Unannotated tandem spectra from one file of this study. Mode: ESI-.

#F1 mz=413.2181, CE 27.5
59.0125 = 100; 83.0125 = 3; 125.0233 = 22; 233.0814 = 6; 251.0923 = 9

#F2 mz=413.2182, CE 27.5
59.0125 = 100; 71.0126 = 7; 85.0284 = 3; 101.0233 = 5; 113.0233 = 3; 125.0234 = 15; 371.2076 = 8

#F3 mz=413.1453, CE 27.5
59.0125 = 26; 81.0332 = 6; 83.0126 = 4; 125.0233 = 20; 125.0596 = 5; 165.0912 = 26; 209.0813 = 100; 210.0850 = 5; 251.0921 = 5

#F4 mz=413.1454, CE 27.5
81.0333 = 6; 125.0235 = 7; 125.0598 = 6; 165.0913 = 28; 209.0814 = 100; 210.0846 = 6

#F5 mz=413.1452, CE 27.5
59.0125 = 100; 71.0125 = 6; 85.0281 = 6; 113.0232 = 7; 119.0490 = 8; 131.0492 = 7; 147.0807 = 7; 149.0599 = 8; 163.0392 = 6; 267.0720 = 19

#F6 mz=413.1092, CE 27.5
59.0125 = 94; 113.0234 = 26; 119.0492 = 36; 123.0806 = 22; 163.0393 = 30; 171.1171 = 25; 237.1492 = 25; 267.0721 = 75; 281.1395 = 100; 413.1078 = 23

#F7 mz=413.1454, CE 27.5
59.0125 = 73; 69.9263 = 19; 69.9303 = 42; 71.0125 = 19; 78.9577 = 56; 149.0599 = 26; 152.9950 = 100; 165.0911 = 24; 309.1349 = 40; 327.1456 = 23

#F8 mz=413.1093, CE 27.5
59.0125 = 13; 71.0125 = 18; 85.0282 = 21; 113.0233 = 24; 119.0492 = 33; 145.0285 = 17; 163.0392 = 31; 249.0614 = 23; 267.0721 = 100; 413.1087 = 40

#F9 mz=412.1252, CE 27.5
59.0126 = 33; 71.0126 = 36; 113.0235 = 31; 119.0492 = 44; 163.0392 = 42; 222.0770 = 38; 249.0614 = 26; 267.0724 = 100; 368.1350 = 45; 412.1252 = 58

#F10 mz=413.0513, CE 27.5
59.0126 = 9; 63.0227 = 10; 107.0127 = 16; 125.0234 = 18; 151.0027 = 38; 169.0132 = 14; 178.9978 = 100; 187.0393 = 29; 233.0451 = 36; 287.0198 = 13

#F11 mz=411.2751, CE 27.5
59.0125 = 100; 78.9579 = 53; 80.9619 = 19; 152.9947 = 55; 153.9981 = 21; 154.9990 = 39; 225.8665 = 10; 240.7600 = 8; 301.9793 = 9

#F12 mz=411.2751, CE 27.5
59.0125 = 100; 78.9579 = 18; 152.9949 = 18; 153.9980 = 9; 154.9991 = 10; 314.8841 = 8

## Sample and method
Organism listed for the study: Indigofera bungeana
Acquired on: Q Exactive
Project: Reference metabolome of Indigofera bungeana, several tissues, redundant spectra removed
